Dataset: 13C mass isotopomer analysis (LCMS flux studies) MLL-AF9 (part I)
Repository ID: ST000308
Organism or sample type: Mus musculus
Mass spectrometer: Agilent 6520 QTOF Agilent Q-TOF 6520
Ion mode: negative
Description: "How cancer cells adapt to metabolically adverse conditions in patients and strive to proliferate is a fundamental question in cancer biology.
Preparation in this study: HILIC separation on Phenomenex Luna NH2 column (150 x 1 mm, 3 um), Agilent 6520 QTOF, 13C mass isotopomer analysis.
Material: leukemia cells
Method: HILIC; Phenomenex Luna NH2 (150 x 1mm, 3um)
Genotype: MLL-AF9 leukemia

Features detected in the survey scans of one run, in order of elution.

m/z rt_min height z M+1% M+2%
210.930 14.94 1.8e3 - - -
329.924 14.94 1.3e3 - - -
260.088 14.96 3.9e3 - - -
345.090 14.96 2.8e3 - - -
201.110 14.96 2.5e3 - - -
520.111 14.96 2.3e3 - - -
347.097 14.96 1.8e3 - - -
195.032 14.96 1.8e3 - - -
129.090 14.96 1.8e3 - - -
517.271 14.96 1.3e3 - - -
263.078 14.97 3.0e3 - - -
232.067 14.97 2.8e3 - - -
145.062 14.97 2.2e3 - - -
331.104 14.97 1.9e3 - - -
515.279 14.97 1.6e3 - - -
502.255 14.97 1.5e3 - - -
472.245 14.97 1.4e3 - - -
214.070 14.97 1.3e3 - - -
114.056 14.97 1.3e3 - - -
194.995 14.97 1.3e3 - - -
190.062 14.99 4.2e3 - - -
359.119 14.99 4.0e3 - - -
170.045 14.99 2.7e3 - - -
199.072 14.99 2.2e3 - - -
283.263 14.99 2.0e3 - - -
947.365 14.99 1.8e3 1 45 -
529.287 14.99 1.5e3 - - -
136.890 14.99 1.4e3 - - -
235.180 14.99 1.3e3 - - -
444.238 14.99 1.2e3 - - -
144.065 15.01 4.6e3 - - -
262.079 15.01 2.1e3 - - -
173.087 15.02 3.8e3 - - -
473.180 15.02 2.0e3 - - -
167.002 15.02 1.3e3 - - -
152.985 15.02 1.2e3 - - -
114.019 15.04 4.6e3 - - -
88.040 15.04 4.5e3 - - -
156.029 15.04 4.1e3 - - -
157.122 15.04 2.4e3 - - -
132.031 15.04 2.2e3 - - -
159.067 15.04 2.2e3 - - -
636.243 15.04 1.5e3 - - -
617.240 15.04 1.4e3 - - -
205.068 15.04 1.4e3 - - -
165.057 15.06 1.4e3 - - -
486.251 15.06 1.3e3 - - -
85.030 15.09 3.1e3 - - -
101.025 15.09 2.1e3 - - -
188.987 15.09 1.9e3 - - -
182.997 15.09 1.6e3 - - -
303.053 15.11 4.9e3 - - -
168.981 15.11 4.7e3 - - -
477.103 15.11 3.3e3 1 31 -
645.123 15.11 2.7e3 1 40 44
112.040 15.11 2.5e3 - - -
367.088 15.11 1.6e3 - - -
328.983 15.11 1.5e3 - - -
235.990 15.14 5.1e3 - - -
609.146 15.14 3.9e3 1 37 -
323.007 15.14 2.7e3 - - -
291.046 15.14 1.5e3 - - -
238.992 15.16 3.0e3 - - -
73.027 15.17 3.1e3 - - -
119.028 15.19 4.0e3 - - -
309.103 15.19 2.8e3 - - -
197.807 15.19 2.2e3 - - -
138.987 15.21 1.8e3 - - -
174.971 15.22 4.1e3 - - -
159.009 15.22 3.2e3 - - -
190.968 15.22 2.0e3 - - -
617.236 15.22 1.3e3 - - -
386.967 15.24 4.7e3 - - -
197.153 15.24 2.1e3 - - -
192.968 15.24 2.0e3 - - -
617.153 15.24 1.9e3 - - -
322.043 15.26 3.8e3 - - -
388.970 15.26 1.4e3 - - -
238.989 15.27 3.0e3 - - -
547.161 15.29 1.4e3 1 53 36
227.127 15.32 4.1e3 - - -
315.049 15.32 2.9e3 - - -
353.071 15.34 2.6e3 - - -
314.046 15.34 2.5e3 - - -
316.056 15.34 1.9e3 - - -
317.062 15.36 2.2e3 - - -
302.054 15.36 1.6e3 - - -
300.047 15.37 5.3e3 - - -
314.962 15.37 3.0e3 1 29 -
85.029 15.37 2.0e3 - - -
465.161 15.37 1.4e3 - - -
177.031 15.37 1.2e3 - - -
223.027 15.39 3.0e3 - - -
163.024 15.39 1.7e3 - - -
444.133 15.39 1.5e3 - - -
563.069 15.41 3.2e3 1 35 -
632.071 15.41 3.2e3 1 61 38
295.093 15.41 2.3e3 - - -
364.083 15.41 1.8e3 - - -
314.904 15.41 1.4e3 - - -
